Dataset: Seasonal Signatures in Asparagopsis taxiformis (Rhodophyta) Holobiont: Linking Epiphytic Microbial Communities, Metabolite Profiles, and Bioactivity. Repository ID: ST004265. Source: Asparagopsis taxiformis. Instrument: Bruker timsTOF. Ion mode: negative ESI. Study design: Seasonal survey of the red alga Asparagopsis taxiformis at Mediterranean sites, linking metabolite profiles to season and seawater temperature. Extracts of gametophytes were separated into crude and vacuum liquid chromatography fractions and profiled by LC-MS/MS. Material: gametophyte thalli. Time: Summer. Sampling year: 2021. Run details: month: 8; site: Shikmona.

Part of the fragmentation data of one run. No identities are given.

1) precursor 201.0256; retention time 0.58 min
157.0350 | 100
119.0027 | 26
201.0266 | 25
115.0234 | 24
156.8945 | 18

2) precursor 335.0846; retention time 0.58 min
126.9046 | 100
253.0939 | 97
141.0042 | 82
119.0341 | 44
275.0608 | 37
179.0561 | 35
161.0464 | 33
155.0339 | 29
182.8266 | 24
115.0391 | 24

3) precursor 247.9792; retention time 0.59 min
126.9053 | 100
120.9084 | 48

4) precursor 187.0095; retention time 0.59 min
126.9051 | 100
143.0204 | 53
141.0053 | 51

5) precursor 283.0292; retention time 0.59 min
201.0258 | 100
157.0376 | 42
182.8253 | 12
126.9042 | 12
117.0040 | 9
180.8256 | 8
202.0274 | 8

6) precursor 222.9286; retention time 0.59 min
126.9053 | 100
141.0183 | 84
158.9600 | 63
182.8253 | 49

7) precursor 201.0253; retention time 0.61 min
157.0367 | 100
113.0451 | 46
158.0388 | 37

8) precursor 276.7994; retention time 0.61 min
126.9051 | 100
276.7998 | 39

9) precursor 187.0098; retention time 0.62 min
126.9036 | 100
141.0048 | 69

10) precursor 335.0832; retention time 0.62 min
253.0912 | 100
119.0352 | 62
161.0442 | 56
275.0623 | 55
113.0254 | 39

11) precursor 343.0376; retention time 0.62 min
126.9048 | 100
201.0252 | 91
157.0338 | 15
215.7581 | 8

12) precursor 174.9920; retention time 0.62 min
114.9696 | 100

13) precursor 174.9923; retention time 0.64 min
132.9825 | 100

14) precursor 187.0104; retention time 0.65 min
126.9058 | 100
143.0216 | 50
159.0116 | 47
141.0047 | 41
159.0173 | 31

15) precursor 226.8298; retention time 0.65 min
126.9053 | 100
226.8277 | 66

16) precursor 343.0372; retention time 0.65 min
126.9053 | 100
201.0260 | 70
215.7732 | 14
157.0344 | 10

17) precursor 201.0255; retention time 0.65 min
157.0354 | 100
158.0307 | 13
158.0359 | 13

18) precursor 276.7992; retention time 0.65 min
126.9049 | 100
276.8001 | 63

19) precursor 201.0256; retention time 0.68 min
157.0351 | 100
113.0455 | 27

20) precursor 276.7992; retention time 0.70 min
126.9051 | 100
276.7997 | 57

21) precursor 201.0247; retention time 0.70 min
157.0353 | 100
113.0465 | 35

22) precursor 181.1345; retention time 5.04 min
140.9639 | 100

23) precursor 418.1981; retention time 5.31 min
163.0860 | 100
218.0956 | 97
311.1345 | 92
418.1949 | 73

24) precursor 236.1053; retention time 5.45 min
192.1155 | 100
236.1043 | 96
177.0927 | 87

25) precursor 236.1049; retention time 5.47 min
192.1169 | 100

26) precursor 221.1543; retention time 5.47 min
221.1523 | 100
220.1477 | 51

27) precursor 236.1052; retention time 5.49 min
192.1153 | 100
193.1222 | 89
177.0929 | 83

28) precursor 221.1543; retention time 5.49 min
221.1532 | 100
156.9438 | 38

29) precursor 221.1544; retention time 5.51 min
221.1537 | 100
220.1475 | 55

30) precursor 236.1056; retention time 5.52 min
192.1151 | 100

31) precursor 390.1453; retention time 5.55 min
185.0715 | 100
215.0826 | 66
156.0449 | 60
293.1781 | 58
121.0301 | 55
128.0520 | 52
202.0497 | 52
116.0512 | 51
190.0531 | 46
213.0658 | 43
223.1007 | 43

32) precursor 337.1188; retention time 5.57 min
296.9041 | 100

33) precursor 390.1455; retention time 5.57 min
156.0453 | 100
197.0722 | 50
121.0300 | 44
116.0502 | 38
128.0495 | 34
146.0600 | 32
190.0501 | 28
185.0698 | 25
171.0558 | 23
215.0802 | 20
202.0531 | 20

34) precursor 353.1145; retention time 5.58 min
101.0621 | 100

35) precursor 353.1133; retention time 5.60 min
101.0624 | 100

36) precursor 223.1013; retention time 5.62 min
223.1000 | 100
165.0443 | 86

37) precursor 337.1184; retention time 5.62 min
202.0497 | 100

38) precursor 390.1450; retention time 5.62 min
162.0603 | 100
156.0461 | 90
128.0520 | 85
197.0713 | 81
185.0699 | 71
223.1051 | 69
324.0507 | 63

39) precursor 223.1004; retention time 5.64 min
223.0999 | 100
198.9390 | 41

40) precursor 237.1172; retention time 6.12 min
237.1154 | 100

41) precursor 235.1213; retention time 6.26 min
177.0918 | 100
235.1237 | 52
220.0972 | 47
207.1321 | 34

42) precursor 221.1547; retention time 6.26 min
221.1509 | 100
220.1465 | 72

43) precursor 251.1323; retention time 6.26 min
165.1308 | 100
188.9385 | 84

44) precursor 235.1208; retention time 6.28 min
177.0905 | 100
235.1225 | 66
218.0946 | 39
218.8618 | 28
207.1401 | 25
217.1090 | 25
220.0988 | 21

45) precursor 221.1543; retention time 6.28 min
221.1555 | 100
220.1495 | 42

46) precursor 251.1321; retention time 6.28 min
251.1311 | 100

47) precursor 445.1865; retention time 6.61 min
126.9009 | 100

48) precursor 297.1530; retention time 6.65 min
297.1535 | 100
183.0116 | 16

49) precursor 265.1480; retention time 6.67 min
265.1479 | 100
265.1341 | 31

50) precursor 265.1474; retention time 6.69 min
265.1488 | 100

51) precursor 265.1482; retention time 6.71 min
265.1485 | 100
265.1365 | 13

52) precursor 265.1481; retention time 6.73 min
265.1473 | 100

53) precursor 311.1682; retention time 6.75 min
311.1680 | 100
183.0116 | 18

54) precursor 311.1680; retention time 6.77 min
311.1670 | 100
188.9380 | 25

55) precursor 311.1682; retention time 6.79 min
311.1683 | 100
167.1045 | 10

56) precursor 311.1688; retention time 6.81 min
311.1681 | 100

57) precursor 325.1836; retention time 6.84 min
325.1821 | 100
198.0329 | 22

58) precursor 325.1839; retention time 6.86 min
325.1832 | 100

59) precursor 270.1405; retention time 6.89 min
109.9689 | 100

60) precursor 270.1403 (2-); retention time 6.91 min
270.1406 | 100
443.3182 | 35
228.9310 | 13
126.9064 | 12
444.3193 | 8
188.9380 | 6
195.1362 | 6
225.2251 | 6
445.3268 | 5
391.5480 | 5

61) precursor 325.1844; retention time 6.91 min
325.1853 | 100
325.1727 | 21

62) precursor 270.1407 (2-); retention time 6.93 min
270.1412 | 100
443.3194 | 18
444.3225 | 10
483.6044 | 7
188.9360 | 6

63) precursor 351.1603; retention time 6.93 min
311.1676 | 100
